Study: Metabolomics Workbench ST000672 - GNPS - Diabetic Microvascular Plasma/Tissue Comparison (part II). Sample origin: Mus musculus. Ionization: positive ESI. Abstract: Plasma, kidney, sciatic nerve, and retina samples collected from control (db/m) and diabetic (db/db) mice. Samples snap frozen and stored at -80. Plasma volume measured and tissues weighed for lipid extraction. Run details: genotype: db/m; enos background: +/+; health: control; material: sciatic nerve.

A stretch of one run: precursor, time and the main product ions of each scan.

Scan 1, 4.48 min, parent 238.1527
{"mass": [84.083, 88.115, 98.976, 136.924, 137.034, 137.072, 154.096, 155.085, 165.093, 179.085, 196.113, 196.146, 221.146, 238.153],
 "ab": [156, 409, 76, 62, 141, 82, 87, 88, 151, 118, 152, 286, 83, 999]}

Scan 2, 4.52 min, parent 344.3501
{"mass": [77.043, 88.113, 98.985, 151.057, 152.064, 153.073, 174.993, 215.024, 251.000, 251.046, 327.008, 327.079, 327.202, 344.351],
 "ab": [22, 45, 125, 24, 62, 39, 124, 51, 134, 54, 440, 999, 145, 912]}

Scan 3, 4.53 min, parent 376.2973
{"mass": [88.111, 88.121, 255.962, 256.965, 267.263, 293.153, 341.298, 341.315, 341.335, 359.242, 359.311, 359.339, 376.292],
 "ab": [117, 44, 50, 333, 152, 80, 86, 57, 29, 59, 250, 147, 999]}

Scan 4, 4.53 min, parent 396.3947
{"mass": [59.064, 59.088, 88.112, 102.131, 118.122, 135.080, 239.137, 295.192, 308.204, 309.192, 338.349, 378.267, 379.290, 396.395],
 "ab": [996, 11, 77, 125, 24, 26, 35, 26, 52, 13, 27, 29, 15, 999]}

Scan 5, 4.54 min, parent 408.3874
{"mass": [57.072, 71.087, 113.134, 121.027, 149.023, 167.034, 261.149, 279.161, 391.286, 408.382],
 "ab": [18, 31, 29, 16, 999, 142, 30, 90, 614, 43]}

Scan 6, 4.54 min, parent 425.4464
{"mass": [59.060, 84.084, 88.076, 88.114, 102.131, 127.092, 133.099, 149.025, 239.150, 240.154, 338.117, 407.312, 408.335, 425.446],
 "ab": [24, 29, 29, 999, 36, 18, 55, 58, 129, 165, 44, 112, 32, 373]}

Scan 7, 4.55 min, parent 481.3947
{"mass": [88.113, 89.118, 132.144, 282.053, 421.366, 423.320, 439.379, 481.392],
 "ab": [470, 98, 55, 54, 131, 295, 67, 999]}

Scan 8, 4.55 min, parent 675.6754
{"mass": [184.075, 185.077, 186.068, 186.082, 338.333, 338.349, 338.363, 487.363, 577.507, 657.511],
 "ab": [999, 324, 81, 61, 110, 151, 137, 66, 179, 153]}

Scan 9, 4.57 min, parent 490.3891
{"mass": [55.058, 83.088, 88.115, 100.113, 123.118, 149.022, 317.109, 391.282, 391.303, 416.341, 417.350, 417.369, 473.319, 490.389],
 "ab": [21, 43, 18, 573, 7, 23, 7, 20, 18, 17, 28, 19, 20, 999]}

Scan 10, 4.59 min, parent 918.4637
{"mass": [367.196, 503.187, 695.526, 831.428, 858.487, 874.936, 901.444, 918.461],
 "ab": [19, 737, 16, 283, 11, 9, 9, 999]}

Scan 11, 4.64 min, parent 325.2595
{"mass": [83.088, 88.114, 171.153, 181.056, 208.171, 221.005, 223.120, 224.104, 224.176, 238.145, 242.156, 242.185, 267.154, 325.257],
 "ab": [110, 999, 79, 81, 537, 45, 180, 180, 135, 279, 140, 47, 49, 426]}

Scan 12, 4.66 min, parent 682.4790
{"mass": [88.111, 184.074, 264.268, 325.216, 413.274, 487.310, 491.455, 491.480, 520.508, 584.441, 622.438, 623.260, 665.465, 682.485],
 "ab": [38, 12, 10, 41, 40, 26, 115, 13, 20, 28, 22, 29, 23, 999]}

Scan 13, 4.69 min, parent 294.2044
{"mass": [102.137, 113.950, 137.053, 161.097, 165.092, 175.111, 203.107, 221.118, 252.155, 252.174, 259.170, 277.183, 277.241, 294.206],
 "ab": [68, 115, 63, 347, 69, 143, 96, 388, 86, 64, 65, 202, 67, 999]}

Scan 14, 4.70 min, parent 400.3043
{"mass": [88.114, 102.131, 139.071, 165.095, 209.112, 271.155, 339.976, 339.995, 341.265, 383.211, 383.266, 383.284, 383.312, 400.306],
 "ab": [999, 50, 47, 180, 72, 369, 74, 55, 74, 59, 59, 203, 137, 334]}

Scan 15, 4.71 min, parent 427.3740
{"mass": [59.065, 85.027, 88.113, 100.116, 101.119, 111.040, 246.916, 409.349, 409.368],
 "ab": [380, 273, 603, 395, 99, 104, 310, 600, 999]}

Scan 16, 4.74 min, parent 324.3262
{"mass": [86.099, 88.114, 102.132, 139.013, 181.065, 181.098, 223.107, 241.160, 265.119, 279.091, 282.186, 307.024, 307.185, 324.326],
 "ab": [43, 50, 19, 20, 33, 21, 101, 21, 17, 46, 35, 24, 27, 999]}

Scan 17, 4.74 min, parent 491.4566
{"mass": [81.069, 83.087, 100.114, 101.115, 123.115, 352.320, 352.338, 390.371, 391.282, 400.354, 418.367, 418.398, 491.457],
 "ab": [6, 15, 161, 53, 28, 21, 5, 20, 7, 13, 132, 11, 999]}

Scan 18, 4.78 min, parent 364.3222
{"mass": [88.110, 121.103, 149.022, 157.135, 164.102, 221.102, 221.153, 242.991, 281.148, 281.184, 322.139, 347.196, 347.285, 364.321],
 "ab": [345, 52, 86, 59, 60, 157, 104, 73, 275, 79, 42, 393, 174, 999]}

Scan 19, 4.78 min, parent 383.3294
{"mass": [59.064, 81.078, 88.114, 157.105, 175.111, 213.161, 227.178, 301.139, 309.296, 322.994, 323.231, 325.287, 366.364, 383.328],
 "ab": [14, 30, 48, 19, 25, 22, 17, 13, 63, 63, 27, 27, 70, 999]}

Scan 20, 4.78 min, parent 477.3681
{"mass": [59.063, 59.084, 86.097, 86.105, 127.090, 365.183, 404.384, 436.393, 477.369],
 "ab": [419, 17, 7, 13, 24, 41, 58, 210, 999]}

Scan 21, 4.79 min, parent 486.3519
{"mass": [59.066, 88.113, 215.137, 299.175, 399.262, 403.197, 425.350, 426.328, 426.346, 469.409, 486.354],
 "ab": [38, 309, 54, 21, 74, 74, 76, 399, 622, 80, 999]}

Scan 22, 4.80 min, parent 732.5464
{"mass": [133.087, 184.073, 341.163, 505.471, 547.332, 547.468, 573.485, 573.503, 591.528, 702.416, 714.512, 715.522, 730.181, 732.552],
 "ab": [12, 195, 5, 13, 36, 36, 23, 7, 12, 8, 8, 5, 13, 999]}

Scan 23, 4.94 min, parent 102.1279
{"mass": [53.006, 57.075, 58.069, 59.903, 60.048, 60.085, 74.099, 102.130],
 "ab": [11, 6, 16, 11, 433, 341, 8, 999]}

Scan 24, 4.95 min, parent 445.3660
{"mass": [137.063, 139.082, 151.080, 165.087, 165.101, 217.122, 289.304, 307.297, 341.026, 385.340, 385.355, 409.359, 428.299, 428.318],
 "ab": [220, 999, 578, 363, 242, 139, 480, 660, 869, 277, 370, 190, 390, 195]}

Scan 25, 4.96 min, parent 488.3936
{"mass": [57.076, 88.113, 102.126, 121.064, 133.080, 165.095, 177.114, 264.091, 277.237, 327.253, 359.205, 376.211, 471.323, 471.346],
 "ab": [55, 89, 79, 69, 60, 81, 63, 51, 140, 999, 40, 81, 314, 91]}

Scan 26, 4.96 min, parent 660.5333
{"mass": [88.116, 124.998, 184.075, 443.368, 519.436, 519.455, 545.465, 555.418, 573.433, 658.392, 658.704],
 "ab": [45, 14, 999, 104, 94, 58, 47, 81, 28, 44, 22]}

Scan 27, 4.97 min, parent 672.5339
{"mass": [253.196, 307.235, 307.250, 325.261, 335.239, 366.331, 414.300, 432.309, 443.367, 443.399, 555.399, 555.422, 573.432, 672.529],
 "ab": [64, 80, 97, 73, 74, 193, 185, 792, 999, 159, 226, 521, 673, 581]}

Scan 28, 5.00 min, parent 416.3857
{"mass": [88.114, 100.115, 102.127, 111.043, 129.056, 225.149, 255.197, 381.346, 381.366, 399.239, 399.257, 399.339, 399.366, 416.386],
 "ab": [999, 81, 65, 85, 35, 49, 103, 190, 95, 81, 226, 827, 97, 259]}

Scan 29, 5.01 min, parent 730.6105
{"mass": [59.068, 184.077, 339.282, 339.297, 340.295, 340.395, 392.292, 503.459, 533.481, 551.499, 615.524, 712.531, 728.163, 730.614],
 "ab": [152, 492, 395, 577, 273, 182, 539, 166, 550, 116, 122, 482, 177, 999]}

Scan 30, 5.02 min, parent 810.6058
{"mass": [184.073, 533.494, 550.495, 551.502, 623.504, 624.507, 625.512, 627.530, 669.544, 695.504, 730.583, 751.529, 752.523, 810.604],
 "ab": [10, 14, 12, 11, 27, 19, 182, 14, 12, 12, 14, 25, 14, 999]}

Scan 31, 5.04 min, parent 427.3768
{"mass": [88.112, 101.115, 165.091, 201.155, 409.208, 409.361, 409.387],
 "ab": [358, 90, 58, 64, 182, 999, 590]}

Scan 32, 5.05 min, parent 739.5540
{"mass": [550.494, 556.468, 680.463, 737.165],
 "ab": [101, 579, 999, 29]}

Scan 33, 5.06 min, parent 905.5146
{"mass": [283.025, 515.455, 599.483, 599.509, 600.523, 628.535, 645.477, 720.520, 828.672, 829.658, 847.632, 888.376, 888.552, 905.509],
 "ab": [33, 147, 33, 17, 28, 21, 55, 16, 18, 64, 31, 23, 43, 999]}

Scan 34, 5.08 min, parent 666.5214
{"mass": [104.106, 125.000, 184.074, 425.395, 517.471, 590.458, 608.465, 631.515, 666.519],
 "ab": [21, 15, 246, 11, 32, 70, 999, 19, 205]}

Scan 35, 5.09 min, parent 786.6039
{"mass": [184.075, 599.487, 599.507, 600.517, 601.518, 645.496, 671.507, 726.433, 728.527, 768.488, 768.566, 768.615, 769.454, 786.597],
 "ab": [116, 43, 46, 69, 378, 64, 28, 12, 100, 16, 33, 56, 20, 999]}

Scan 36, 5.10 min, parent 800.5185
{"mass": [149.022, 184.072, 285.244, 313.271, 391.269, 391.292, 392.288, 393.289, 410.397, 523.472, 541.481, 720.566, 782.654, 800.523],
 "ab": [192, 275, 295, 370, 105, 339, 486, 160, 120, 999, 142, 885, 122, 984]}

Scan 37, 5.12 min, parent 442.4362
{"mass": [59.063, 59.086, 88.114, 100.112, 102.126, 109.104, 165.089, 321.209, 355.204, 424.341, 425.298, 442.441],
 "ab": [570, 6, 37, 27, 44, 9, 38, 10, 37, 12, 43, 999]}

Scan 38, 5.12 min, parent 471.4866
{"mass": [88.075, 88.114, 102.131, 384.384, 413.267],
 "ab": [104, 999, 69, 278, 602]}

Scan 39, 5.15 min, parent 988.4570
{"mass": [88.112, 517.479, 518.479, 928.506, 944.399, 988.458],
 "ab": [65, 20, 60, 110, 7, 999]}

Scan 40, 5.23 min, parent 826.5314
{"mass": [184.072, 311.257, 313.274, 549.492, 567.484, 567.509, 584.576, 641.502, 646.605, 746.543, 746.579, 808.565, 808.585, 826.535],
 "ab": [230, 397, 482, 958, 220, 160, 78, 86, 106, 96, 838, 100, 224, 999]}

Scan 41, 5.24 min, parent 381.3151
{"mass": [142.080, 157.094, 172.944, 173.096, 193.194, 197.135, 227.157, 251.176, 255.165, 260.957, 353.279, 363.220, 363.302, 381.316],
 "ab": [32, 19, 20, 28, 25, 27, 18, 19, 19, 44, 51, 23, 58, 999]}

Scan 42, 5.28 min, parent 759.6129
{"mass": [184.074, 701.555],
 "ab": [271, 999]}

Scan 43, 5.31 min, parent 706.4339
{"mass": [104.108, 184.074, 185.077, 186.078, 509.499, 523.505, 527.502, 543.308, 590.377, 646.410, 647.484, 689.553, 704.304, 706.433],
 "ab": [25, 453, 58, 37, 29, 21, 36, 34, 67, 81, 47, 25, 34, 999]}

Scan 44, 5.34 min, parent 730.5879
{"mass": [59.063, 184.074, 185.075, 264.269, 339.286, 391.294, 392.295, 492.481, 510.498, 513.417, 654.527, 672.541, 712.587, 730.584],
 "ab": [35, 100, 19, 43, 51, 19, 22, 49, 35, 15, 146, 36, 40, 999]}

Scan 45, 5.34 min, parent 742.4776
{"mass": [184.070, 352.356, 361.281, 382.211, 513.406, 586.380, 599.501, 601.464, 601.510, 627.529, 643.467, 724.554, 725.526, 742.482],
 "ab": [95, 368, 163, 158, 172, 76, 999, 98, 162, 382, 84, 75, 141, 759]}

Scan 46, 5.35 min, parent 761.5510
{"mass": [184.074, 185.078, 308.294, 339.289, 575.502, 576.507, 620.467, 620.525, 701.482, 702.565, 703.563, 744.555],
 "ab": [315, 49, 63, 50, 120, 999, 18, 56, 11, 24, 89, 61]}

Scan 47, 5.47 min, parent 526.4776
{"mass": [55.057, 88.112, 100.113, 509.352, 526.482],
 "ab": [28, 53, 438, 170, 999]}

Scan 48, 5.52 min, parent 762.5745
{"mass": [184.074, 335.264, 337.274, 577.517, 621.486, 704.523, 762.581],
 "ab": [220, 10, 13, 105, 374, 999, 679]}

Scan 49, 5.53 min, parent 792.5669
{"mass": [184.073, 337.277, 339.290, 341.301, 607.560, 633.508, 649.522, 651.530, 704.513, 705.525, 712.602, 734.568, 775.529, 775.558],
 "ab": [418, 111, 866, 161, 186, 107, 471, 201, 128, 999, 216, 480, 243, 187]}

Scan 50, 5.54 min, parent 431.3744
{"mass": [163.109, 165.088, 165.100, 166.094, 167.098, 205.120, 206.118, 263.189, 293.190, 312.299, 349.070, 357.159, 414.254, 431.378],
 "ab": [14, 24, 21, 150, 77, 62, 46, 35, 42, 19, 40, 41, 33, 999]}

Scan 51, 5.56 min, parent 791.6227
{"mass": [184.073, 185.077, 604.535, 605.530, 605.560, 606.555, 650.515, 650.548, 704.521, 732.540, 733.555, 733.625, 773.569, 791.627],
 "ab": [241, 28, 28, 28, 48, 532, 52, 29, 999, 31, 571, 31, 45, 437]}

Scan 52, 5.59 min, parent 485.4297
{"mass": [59.062, 88.117, 234.094, 468.358, 485.434],
 "ab": [150, 182, 22, 124, 999]}

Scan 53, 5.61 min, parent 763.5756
{"mass": [184.073, 577.519, 578.523, 621.484, 622.490, 705.526],
 "ab": [18, 109, 999, 18, 263, 72]}

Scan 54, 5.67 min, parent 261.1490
{"mass": [98.976, 99.980, 140.004, 141.003, 141.042, 158.996, 159.030, 159.993, 160.046, 163.064, 200.054, 200.070, 201.069, 220.068],
 "ab": [999, 231, 452, 160, 134, 128, 142, 114, 199, 86, 127, 127, 191, 100]}

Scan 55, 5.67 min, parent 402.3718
{"mass": [119.085, 145.098, 159.117, 161.132, 173.133, 213.159, 215.186, 221.236, 241.190, 255.201, 255.218, 285.258, 367.334, 385.345],
 "ab": [42, 42, 83, 44, 59, 28, 37, 33, 69, 30, 31, 31, 999, 488]}

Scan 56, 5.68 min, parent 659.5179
{"mass": [59.063, 261.133, 376.257, 394.362, 413.286, 442.326, 471.398, 495.432, 496.427, 496.444, 583.447, 601.468, 641.537, 659.513],
 "ab": [56, 10, 10, 26, 27, 16, 213, 16, 20, 86, 118, 89, 8, 999]}

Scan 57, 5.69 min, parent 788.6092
{"mass": [265.252, 339.290, 352.285, 506.286, 524.297, 601.612, 603.533, 604.561, 604.951, 605.157, 605.334, 605.511, 730.537, 786.023],
 "ab": [58, 65, 71, 21, 24, 34, 999, 39, 43, 32, 18, 178, 22, 19]}

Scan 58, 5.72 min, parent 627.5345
{"mass": [149.075, 203.180, 267.269, 269.227, 341.306, 349.345, 378.375, 395.315, 403.358, 420.385, 497.414, 609.466, 625.532, 627.533],
 "ab": [18, 16, 7, 8, 199, 8, 15, 13, 12, 57, 383, 194, 15, 999]}

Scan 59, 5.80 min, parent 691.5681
{"mass": [184.074, 185.076, 283.283, 369.364, 550.485, 561.410, 576.509, 673.524, 674.474, 691.567],
 "ab": [334, 25, 5, 6, 7, 12, 202, 8, 13, 999]}

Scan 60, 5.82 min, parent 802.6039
{"mass": [184.072, 462.347, 586.528, 603.535, 619.472, 622.612, 627.538, 640.622, 710.599, 743.465, 784.573, 784.660, 785.549, 799.998],
 "ab": [303, 32, 18, 999, 121, 43, 19, 39, 30, 146, 23, 51, 34, 28]}

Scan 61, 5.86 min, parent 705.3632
{"mass": [86.098, 125.001, 184.074, 185.077, 186.079, 687.575, 703.331],
 "ab": [17, 46, 999, 470, 223, 87, 54]}

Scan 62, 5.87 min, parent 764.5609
{"mass": [184.073, 337.276, 577.518, 579.527, 623.506, 705.590, 706.541],
 "ab": [160, 35, 11, 70, 999, 12, 353]}

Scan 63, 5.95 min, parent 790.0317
{"mass": [184.072, 340.293, 603.534, 604.536, 605.541, 648.507, 649.511, 790.037],
 "ab": [15, 10, 160, 999, 490, 77, 66, 18]}

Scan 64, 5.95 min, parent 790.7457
{"mass": [184.072, 369.351, 404.388, 603.534, 604.537, 605.540, 649.513, 732.555],
 "ab": [27, 369, 117, 144, 189, 999, 119, 10]}

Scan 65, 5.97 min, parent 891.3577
{"mass": [605.546, 613.558, 614.558, 629.546, 630.553, 631.554, 705.581, 706.585, 776.638, 794.651, 809.671, 874.590, 888.497, 891.354],
 "ab": [11, 48, 255, 50, 82, 239, 34, 331, 22, 7, 6, 135, 8, 999]}

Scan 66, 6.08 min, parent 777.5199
{"mass": [184.074, 185.076, 590.641, 591.535, 592.540, 604.539, 635.513, 636.505, 636.529, 718.524, 719.547, 719.589, 732.554, 775.052],
 "ab": [119, 15, 12, 69, 999, 21, 19, 138, 60, 14, 29, 22, 22, 14]}

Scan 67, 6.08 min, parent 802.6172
{"mass": [184.075, 265.251, 279.273, 366.302, 603.535, 615.588, 617.552, 619.486, 627.547, 640.630, 661.518, 744.557, 784.608],
 "ab": [56, 13, 11, 10, 99, 18, 999, 11, 11, 15, 11, 115, 10]}

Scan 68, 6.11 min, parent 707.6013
{"mass": [86.098, 125.000, 184.074, 185.076, 497.346, 524.477, 705.285],
 "ab": [24, 57, 999, 388, 12, 12, 78]}

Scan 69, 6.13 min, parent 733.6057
{"mass": [86.098, 125.000, 166.063, 184.073, 185.076, 497.344, 550.490, 731.217],
 "ab": [33, 92, 18, 999, 434, 15, 17, 113]}

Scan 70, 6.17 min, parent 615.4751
{"mass": [132.053, 149.073, 261.131, 281.012, 282.014, 337.351, 366.378, 408.380, 485.416, 522.244, 580.376, 597.469, 598.381, 615.482],
 "ab": [28, 72, 17, 19, 32, 23, 19, 191, 999, 15, 50, 501, 16, 323]}

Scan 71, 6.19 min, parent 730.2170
{"mass": [125.001, 184.073, 185.076, 308.296, 310.310, 532.510, 550.522, 588.508, 589.515, 712.574, 728.264],
 "ab": [26, 999, 113, 184, 120, 24, 36, 30, 72, 126, 22]}

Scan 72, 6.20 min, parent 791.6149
{"mass": [184.073, 265.253, 339.291, 340.293, 352.286, 353.288, 604.621, 605.550, 606.553, 650.522, 733.558],
 "ab": [11, 12, 10, 10, 16, 17, 18, 237, 999, 38, 58]}

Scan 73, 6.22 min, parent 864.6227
{"mass": [184.072, 604.599, 622.613, 679.564, 733.558, 764.639, 766.645, 784.658, 806.569, 864.616],
 "ab": [103, 44, 52, 156, 24, 21, 68, 55, 999, 344]}

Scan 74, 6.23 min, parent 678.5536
{"mass": [184.075, 285.245, 313.267, 313.284, 440.318, 481.460, 499.476, 537.471, 537.492, 549.489, 563.495, 563.515, 643.563, 661.529],
 "ab": [881, 434, 51, 73, 25, 999, 671, 69, 27, 28, 28, 220, 105, 41]}

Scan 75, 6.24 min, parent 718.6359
{"mass": [86.098, 125.001, 184.074, 185.077, 549.488, 575.506, 576.510, 577.517, 603.536, 700.586, 716.306],
 "ab": [13, 37, 999, 258, 16, 15, 18, 354, 163, 62, 28]}

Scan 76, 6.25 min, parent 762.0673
{"mass": [125.000, 184.073, 185.077, 186.078, 187.085, 340.289, 497.345, 577.526, 605.542, 605.563, 703.578, 759.159],
 "ab": [36, 999, 278, 177, 38, 22, 27, 177, 29, 22, 22, 28]}

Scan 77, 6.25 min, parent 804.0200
{"mass": [184.075, 520.307, 588.540, 605.550, 605.599, 618.554, 621.489, 745.482, 758.560, 758.585, 782.562, 782.592, 784.587, 786.562],
 "ab": [999, 203, 141, 912, 134, 236, 970, 730, 371, 420, 195, 314, 304, 152]}

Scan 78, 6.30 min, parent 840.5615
{"mass": [184.074, 389.307, 655.567, 699.535, 782.571, 840.558],
 "ab": [38, 11, 328, 999, 332, 821]}

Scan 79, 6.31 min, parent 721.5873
{"mass": [125.000, 184.073, 185.076, 285.243, 286.245, 313.274, 314.278, 523.472, 524.475, 541.487, 542.482, 580.537, 606.551, 719.257],
 "ab": [34, 999, 189, 111, 97, 127, 120, 68, 388, 20, 100, 49, 22, 33]}

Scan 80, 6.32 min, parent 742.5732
{"mass": [184.074, 269.228, 287.237, 313.272, 314.277, 315.280, 341.305, 421.270, 599.502, 600.506, 601.515, 627.535, 725.509],
 "ab": [71, 16, 26, 31, 38, 14, 52, 23, 60, 93, 999, 411, 75]}

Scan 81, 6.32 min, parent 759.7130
{"mass": [86.098, 125.000, 166.063, 184.073, 184.857, 184.962, 185.075, 496.339, 497.342, 503.333, 576.508, 757.151],
 "ab": [45, 121, 27, 999, 49, 59, 421, 27, 36, 18, 28, 176]}

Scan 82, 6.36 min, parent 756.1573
{"mass": [184.072, 262.256, 546.528, 558.526, 572.478, 573.480, 575.502, 576.540, 594.554, 615.522, 697.479, 732.555, 738.593, 754.556],
 "ab": [808, 143, 95, 302, 52, 78, 329, 389, 61, 54, 41, 134, 999, 51]}

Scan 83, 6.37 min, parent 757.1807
{"mass": [184.074, 262.252, 559.532, 576.528, 577.519, 577.544, 595.551, 732.557, 733.551, 735.504, 738.587, 739.585, 754.541, 755.548],
 "ab": [999, 122, 170, 181, 101, 108, 77, 175, 166, 104, 270, 660, 176, 118]}

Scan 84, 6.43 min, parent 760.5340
{"mass": [125.000, 184.073, 185.076, 186.078, 385.274, 758.149],
 "ab": [53, 999, 418, 184, 18, 84]}

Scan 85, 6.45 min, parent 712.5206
{"mass": [278.281, 290.282, 325.277, 337.273, 339.290, 374.238, 376.263, 388.263, 571.512, 653.459, 694.508, 695.461, 710.270, 712.528],
 "ab": [16, 11, 249, 146, 20, 18, 68, 152, 247, 25, 16, 13, 11, 999]}

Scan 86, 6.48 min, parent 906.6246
{"mass": [264.270, 304.078, 603.534, 616.599, 628.603, 629.546, 630.616, 646.614, 664.628, 808.668, 822.560, 826.677, 870.595, 888.597],
 "ab": [73, 14, 330, 35, 218, 12, 28, 225, 38, 999, 60, 264, 28, 106]}

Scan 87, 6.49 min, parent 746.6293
{"mass": [125.001, 184.074, 265.271, 285.244, 311.259, 313.275, 339.291, 548.532, 549.488, 566.543, 567.499, 605.547, 728.595, 744.187],
 "ab": [94, 999, 40, 128, 357, 427, 144, 76, 917, 87, 247, 107, 285, 112]}

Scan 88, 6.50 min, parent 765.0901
{"mass": [125.001, 164.011, 184.074, 185.078, 549.497, 623.488, 623.509, 624.509, 625.524, 722.496, 746.562, 746.582, 747.585, 763.073],
 "ab": [41, 64, 805, 97, 128, 112, 281, 999, 137, 38, 67, 101, 47, 47]}

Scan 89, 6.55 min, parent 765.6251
{"mass": [184.073, 185.077, 186.078, 580.538, 623.497, 624.508, 748.572, 763.168, 765.617],
 "ab": [134, 23, 5, 7, 12, 95, 6, 7, 999]}

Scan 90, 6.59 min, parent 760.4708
{"mass": [86.098, 125.000, 166.063, 184.073, 184.857, 184.962, 185.070, 185.168, 478.329, 496.341, 504.346, 577.521, 758.160],
 "ab": [40, 106, 23, 999, 37, 64, 25, 40, 24, 73, 30, 30, 202]}

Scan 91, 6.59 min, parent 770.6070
{"mass": [184.073, 262.253, 264.269, 560.542, 572.541, 574.557, 590.552, 608.564, 629.540, 727.470, 752.605, 760.583, 761.588, 770.604],
 "ab": [94, 117, 68, 57, 352, 37, 400, 80, 108, 32, 999, 23, 33, 972]}
